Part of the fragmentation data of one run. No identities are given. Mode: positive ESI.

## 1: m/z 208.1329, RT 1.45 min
84.9601, 291
86.0613, 172
93.0711, 143
121.0659, 146
123.0820, 155
149.0598, 1000
151.1136, 155
174.9869, 200
177.0569, 249
184.9691, 828
185.9280, 277
192.1044, 235
203.9382, 609
208.1363, 647

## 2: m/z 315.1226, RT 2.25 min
105.0349, 171
149.0596, 1000
150.0628, 125

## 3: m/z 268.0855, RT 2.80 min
99.0455, 24
105.0347, 71
171.0349, 39
189.0451, 28
209.0502, 36
209.1190, 23
227.0585, 351
228.0652, 33
245.0693, 1000
246.0758, 117
251.1690, 22
263.0799, 565
264.0865, 41

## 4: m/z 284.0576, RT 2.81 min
89.0602, 127
133.0858, 90
187.0075, 70
225.0235, 70
239.1524, 60
243.0354, 76
245.0736, 76
253.0881, 24
261.0162, 63
261.0416, 1000
262.0441, 128
263.0818, 30
279.0570, 67

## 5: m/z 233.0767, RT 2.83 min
88.0226, 54
99.9875, 177
104.0321, 24
117.9979, 216
118.0875, 52
172.9196, 23
175.0768, 35
188.9690, 35
193.1330, 27
206.9808, 55
211.9419, 31
211.9854, 26
229.9969, 32
233.0766, 1000

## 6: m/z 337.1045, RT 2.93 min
85.9322, 18
144.0233, 19
149.0724, 104
153.8503, 18
164.8336, 19
173.0829, 22
267.8831, 19
273.9773, 23
315.8923, 29
337.1039, 1000

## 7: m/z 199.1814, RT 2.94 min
88.9688, 119
100.0761, 233
114.9717, 542
125.0025, 302
125.9611, 189
128.9508, 1000
135.9452, 364
140.0470, 126
146.9613, 780
153.9557, 342
158.0030, 143
158.9612, 517
176.9741, 184
199.1807, 399

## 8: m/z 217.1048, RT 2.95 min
80.9487, 56
88.0770, 23
105.0346, 28
106.0874, 36
130.0334, 21
157.0273, 83
172.9546, 22
193.9490, 23
194.9432, 249
195.9447, 22
200.2025, 95
203.1447, 23
206.1765, 23
217.1045, 1000

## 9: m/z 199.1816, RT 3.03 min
88.9689, 125
100.0761, 247
114.9717, 519
125.0028, 268
125.9611, 152
128.9508, 1000
135.9453, 360
140.0469, 215
146.9613, 694
153.9557, 264
158.0047, 112
158.9612, 408
176.9742, 193
199.1808, 411

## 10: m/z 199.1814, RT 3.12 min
88.9697, 114
100.0761, 295
114.9718, 523
125.0026, 190
125.9625, 118
128.9508, 1000
135.9453, 357
140.0468, 155
146.9612, 670
153.9557, 266
158.9612, 428
176.0157, 115
176.9740, 177
199.1803, 419

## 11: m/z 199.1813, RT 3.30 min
88.9695, 112
100.0761, 303
114.9717, 489
125.0026, 277
125.9610, 148
128.9508, 1000
135.9452, 416
140.0464, 143
146.9612, 670
153.9555, 263
158.9613, 447
176.0153, 101
176.9740, 174
199.1800, 404

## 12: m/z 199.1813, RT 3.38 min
95.0504, 111
100.0760, 354
107.9520, 109
114.9716, 565
125.0025, 224
125.9612, 148
128.9507, 1000
135.9452, 368
140.0467, 167
146.9612, 670
153.9558, 289
158.9635, 498
176.9744, 159
199.1833, 387

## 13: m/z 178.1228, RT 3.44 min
88.0229, 33
91.0558, 132
105.0711, 10
119.0509, 442
120.0543, 47
121.0665, 10
147.0460, 40
155.9771, 22
161.0620, 21
172.9542, 10
174.9881, 27
178.1254, 1000

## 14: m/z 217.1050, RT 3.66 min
80.9487, 25
83.9273, 24
90.9782, 23
92.0539, 30
95.0867, 29
97.0658, 30
135.1185, 89
153.1288, 117
157.0281, 29
172.9543, 84
176.1476, 27
194.9451, 133
212.9542, 34
217.1045, 1000

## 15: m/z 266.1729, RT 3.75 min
81.0711, 10
83.0865, 14
89.0609, 19
90.9779, 13
95.0865, 18
99.0450, 14
145.0789, 12
172.9782, 12
209.1193, 19
220.9099, 13
249.1522, 13
258.0369, 12
266.1721, 1000

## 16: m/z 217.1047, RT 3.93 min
82.9459, 26
154.9438, 29
157.0275, 78
172.9546, 109
176.1487, 23
190.9636, 24
194.9454, 51
217.1045, 1000

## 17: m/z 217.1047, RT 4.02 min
80.9489, 28
82.9460, 23
123.0255, 31
154.9426, 16
155.0710, 24
172.9546, 24
190.9655, 29
194.9454, 40
203.1451, 21
217.1043, 1000

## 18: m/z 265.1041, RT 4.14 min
99.0450, 91
109.0655, 53
128.9547, 69
155.0866, 50
220.9080, 64
265.1080, 1000

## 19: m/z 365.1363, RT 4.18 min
90.9777, 106
140.0699, 304
224.9415, 85
232.8972, 57
365.1354, 1000

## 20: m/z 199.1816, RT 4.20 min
88.9697, 126
100.0761, 442
114.9731, 544
125.0026, 227
125.9624, 154
128.9507, 1000
135.9453, 394
140.0468, 208
146.9612, 743
153.9560, 274
158.0049, 126
158.9635, 452
176.9718, 269
199.1802, 520

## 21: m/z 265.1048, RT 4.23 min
81.0709, 25
89.0607, 23
265.1083, 1000

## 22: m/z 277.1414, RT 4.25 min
77.9801, 58
80.9490, 315
97.1111, 54
105.0712, 83
147.1181, 61
149.0233, 1000
213.9231, 454
219.0589, 93
229.9214, 55
231.9356, 69
233.1357, 68
277.1454, 997

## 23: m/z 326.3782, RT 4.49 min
81.0707, 26
89.0602, 238
95.0864, 26
109.1023, 20
121.1022, 38
133.0873, 89
180.9064, 20
186.2229, 32
259.1314, 26
263.2032, 43
268.2691, 29
273.1875, 42
291.1981, 76
326.3776, 1000

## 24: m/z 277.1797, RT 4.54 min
80.9450, 56
80.9491, 311
89.0607, 55
90.9777, 68
130.8979, 50
149.0233, 1000
169.9351, 55
179.1088, 75
213.9249, 235
219.1394, 63
231.9360, 101
235.1687, 725
277.1837, 697

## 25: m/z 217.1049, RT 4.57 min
80.9444, 17
80.9491, 109
82.9459, 26
83.0864, 18
150.0525, 15
154.9434, 23
157.0271, 54
172.9531, 56
194.9461, 29
217.1045, 1000

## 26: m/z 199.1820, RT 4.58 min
83.0867, 188
88.9697, 117
100.0760, 488
114.9717, 465
125.0041, 171
125.9625, 128
128.9509, 1000
135.9454, 412
140.0468, 239
146.9611, 678
153.9560, 315
158.9614, 503
176.9742, 251
199.1806, 641

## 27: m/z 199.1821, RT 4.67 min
88.9697, 121
100.0761, 513
114.9716, 447
125.0039, 160
125.9626, 143
128.9508, 1000
135.9453, 462
140.0468, 269
146.9611, 722
153.9557, 265
158.9637, 480
176.9743, 200
177.9584, 72
199.1803, 647

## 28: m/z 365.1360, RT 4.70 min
88.0787, 51
90.9777, 223
95.0864, 61
224.9408, 101
359.0542, 57
365.1345, 1000

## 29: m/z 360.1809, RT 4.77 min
81.0713, 101
91.0547, 1000
105.0343, 125
143.9233, 104
163.0770, 419
268.3013, 140
277.3295, 94
338.8575, 126

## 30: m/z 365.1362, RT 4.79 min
89.9977, 737
90.9776, 1000
126.9046, 780
246.1896, 984

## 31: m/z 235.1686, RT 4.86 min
81.0711, 64
95.0868, 72
99.9877, 146
117.9985, 174
118.0871, 93
121.1025, 62
136.0094, 55
172.9782, 58
177.0565, 102
179.1087, 96
193.9313, 64
206.9805, 76
213.9250, 190
235.1680, 1000

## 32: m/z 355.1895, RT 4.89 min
90.9772, 485
163.0758, 124
164.0847, 174
189.0922, 65
213.1436, 72
220.9340, 322
281.1207, 197
285.1158, 177
288.9238, 69
299.1272, 482
300.1371, 154
308.8992, 266
309.9042, 71
355.1890, 1000

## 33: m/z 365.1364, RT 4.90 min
206.9316, 63
208.2315, 54
325.1847, 77
365.1349, 1000

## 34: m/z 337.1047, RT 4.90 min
107.0874, 10
139.9803, 9
149.0725, 56
158.8144, 13
181.9399, 11
211.2094, 10
256.2687, 14
296.1524, 20
337.1040, 1000

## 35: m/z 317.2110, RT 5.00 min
81.0708, 38
95.0866, 54
101.0609, 43
107.0864, 57
121.1022, 41
135.1183, 46
163.1136, 111
199.1506, 40
201.1655, 41
270.2829, 188
271.2045, 279
272.2132, 116
301.1852, 102
317.2100, 1000

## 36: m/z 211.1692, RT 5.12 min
81.0704, 432
83.0860, 308
85.0289, 704
91.0546, 1000
95.0859, 592
97.0651, 375
97.1025, 302
99.0443, 469
109.1014, 564
115.1118, 300
149.0599, 352
165.1640, 332
193.1586, 533
211.1721, 883

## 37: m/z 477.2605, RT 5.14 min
85.1023, 129
89.0609, 177
93.0711, 134
121.0649, 1000
122.0692, 68
124.9997, 503
133.0874, 61
147.0816, 71
165.0909, 673
166.0959, 59
169.0261, 231
291.2353, 119
351.1198, 829
352.1286, 185

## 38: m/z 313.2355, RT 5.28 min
81.0709, 47
95.0869, 75
98.9846, 90
105.0338, 124
109.1025, 54
113.0587, 47
149.0596, 843
201.0390, 25
267.1774, 24
268.3038, 59
269.1937, 66
277.2197, 22
297.1896, 23
313.2350, 1000

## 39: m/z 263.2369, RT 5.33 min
81.0704, 531
93.0702, 164
95.0859, 625
107.0858, 156
109.1014, 476
121.1013, 204
123.1169, 255
133.1010, 192
147.1167, 179
149.1325, 165
161.1322, 180
245.2261, 561
246.2302, 147
263.2405, 1000

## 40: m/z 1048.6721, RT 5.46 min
85.1026, 503
87.0455, 309
89.0612, 423
121.0665, 753
125.0016, 573
133.0877, 202
147.0825, 327
149.0982, 173
165.0934, 314
169.0286, 279
247.2096, 768
291.2369, 1000
1031.6437, 264
1032.6488, 221

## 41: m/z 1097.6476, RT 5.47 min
401.2661, 134
445.2921, 269
463.3012, 223
489.3178, 260
507.3282, 314
533.3411, 240
551.3549, 436
552.3610, 142
577.3720, 149
595.3801, 398
596.3859, 170
613.3090, 144
639.4081, 257
1097.6498, 1000

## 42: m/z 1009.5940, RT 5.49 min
89.0601, 92
124.9998, 117
401.2661, 158
445.2917, 317
463.3027, 337
489.3169, 206
507.3282, 519
508.3315, 146
551.3542, 395
552.3575, 119
569.2849, 117
595.3795, 149
613.3112, 96
1009.5975, 1000

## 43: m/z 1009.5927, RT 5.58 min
124.9999, 85
401.2662, 161
445.2914, 326
463.3026, 271
464.3054, 98
489.3184, 201
507.3286, 459
508.3328, 147
551.3550, 373
552.3578, 98
569.2842, 113
595.3800, 136
613.3138, 91
1009.5977, 1000

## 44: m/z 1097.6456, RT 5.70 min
125.0014, 115
445.2914, 227
463.3033, 185
489.3174, 244
507.3282, 277
533.3456, 163
551.3553, 343
552.3571, 116
595.3798, 441
596.3837, 147
613.3120, 122
639.4055, 275
657.3384, 117
1097.6499, 1000

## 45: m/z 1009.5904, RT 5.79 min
89.0610, 109
124.9998, 145
401.2658, 175
419.2762, 127
445.2915, 261
463.3018, 264
489.3175, 207
507.3286, 414
508.3326, 150
551.3550, 411
552.3576, 135
595.3792, 210
613.3085, 100
1009.5972, 1000

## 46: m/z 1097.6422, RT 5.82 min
401.2643, 121
445.2907, 202
463.3018, 167
489.3167, 199
507.3288, 258
533.3451, 192
551.3548, 354
552.3589, 109
577.3685, 113
595.3796, 372
596.3856, 114
613.3129, 112
639.4066, 284
1097.6505, 1000

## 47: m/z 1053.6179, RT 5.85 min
124.9998, 148
401.2655, 145
445.2922, 308
463.3022, 212
489.3185, 245
507.3285, 363
533.3443, 169
551.3549, 428
552.3579, 131
595.3814, 365
596.3844, 127
613.3080, 143
639.4078, 170
1053.6233, 1000

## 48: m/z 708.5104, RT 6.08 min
327.0771, 95
383.1402, 276
384.1435, 86
439.2027, 570
440.2060, 213
495.2652, 1000
496.2684, 418
497.2720, 60
551.3278, 469
552.3311, 212
607.3902, 423
608.3935, 234
663.4526, 338
664.4563, 226

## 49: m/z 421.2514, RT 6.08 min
174.9926, 51
189.0053, 102
335.1664, 165
337.1817, 224
339.1967, 155
353.1827, 60
355.1917, 170
356.2029, 55
357.2082, 1000
358.2115, 282
359.2083, 149
375.2184, 451
376.2221, 130
377.2189, 96

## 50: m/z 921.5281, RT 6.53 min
85.1026, 430
89.0603, 458
124.9998, 713
133.0858, 357
169.0257, 299
401.2661, 434
419.2757, 364
445.2920, 482
463.3022, 1000
464.3065, 399
507.3275, 895
508.3327, 340
551.3549, 270
903.6492, 236

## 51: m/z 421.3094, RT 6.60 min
85.1024, 5
87.0450, 5
89.0610, 16
133.0876, 6
171.1398, 17
309.1841, 50
310.1904, 7
357.2117, 8
359.2139, 6
365.2469, 167
366.2498, 40
421.3094, 1000

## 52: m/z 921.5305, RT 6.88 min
85.1018, 474
89.0611, 479
124.9998, 645
133.0859, 283
169.0258, 281
401.2739, 418
419.2762, 380
445.2919, 483
463.3028, 1000
464.3073, 284
507.3282, 939
508.3333, 356
551.3582, 286
569.2961, 225

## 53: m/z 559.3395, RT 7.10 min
95.0495, 46
127.0213, 42
128.9228, 59
149.0962, 48
188.9798, 34
204.9537, 95
222.9645, 621
223.9673, 49
224.9602, 29
261.0167, 42
279.0269, 1000
280.0301, 123
281.0231, 60
335.0890, 163

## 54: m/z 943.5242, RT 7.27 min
85.1020, 28
89.0608, 50
121.0666, 62
125.0008, 16
133.0874, 21
165.0927, 54
182.9817, 62
196.9976, 59
212.9920, 27
227.0083, 19
247.2088, 72
291.2346, 30
857.4306, 33
943.5256, 1000

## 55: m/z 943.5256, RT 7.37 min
89.0606, 16
117.0925, 15
121.0661, 38
182.9796, 77
184.9609, 17
196.9979, 55
198.9756, 16
212.9924, 40
227.0079, 18
247.2088, 20
291.2362, 37
857.4338, 49
858.4371, 19
943.5261, 1000

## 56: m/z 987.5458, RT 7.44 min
87.0452, 21
115.0766, 21
117.0919, 47
121.0659, 27
184.9624, 14
196.9974, 50
198.9765, 19
212.9913, 17
233.1766, 19
291.2361, 16
531.8051, 16
747.2280, 14
901.4590, 47
987.5519, 1000

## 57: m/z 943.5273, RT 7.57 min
117.0923, 14
124.9386, 17
182.9821, 57
196.9977, 48
198.9760, 24
212.9921, 24
227.0095, 13
247.2073, 16
463.3106, 19
591.2805, 14
688.4378, 12
857.4225, 35
858.4310, 15
943.5272, 1000

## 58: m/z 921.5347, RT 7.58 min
85.1024, 74
89.0608, 66
125.0007, 70
401.2658, 209
419.2845, 197
420.2848, 42
445.2918, 226
446.3018, 83
463.3027, 432
464.3062, 140
507.3283, 320
508.3409, 103
525.2633, 44
921.5453, 1000

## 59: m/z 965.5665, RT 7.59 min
85.1023, 83
117.0923, 52
401.2654, 190
419.2854, 120
445.2910, 198
463.3026, 279
464.3157, 99
507.3285, 430
508.3451, 126
525.2692, 97
551.3558, 262
552.3703, 129
569.2910, 51
965.5709, 1000

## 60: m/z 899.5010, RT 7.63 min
115.1131, 18
117.0926, 50
173.1562, 46
175.1349, 18
182.9796, 83
184.9599, 22
196.9976, 69
198.9753, 20
212.9912, 35
227.0077, 21
241.0224, 18
291.2343, 21
813.4005, 21
899.4994, 1000

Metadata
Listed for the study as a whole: Homo sapiens, environmental samples
Acquired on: Orbitrap (Q-Exactive)
Preparation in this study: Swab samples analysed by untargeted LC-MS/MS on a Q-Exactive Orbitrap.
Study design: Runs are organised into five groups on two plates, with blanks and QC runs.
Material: swab
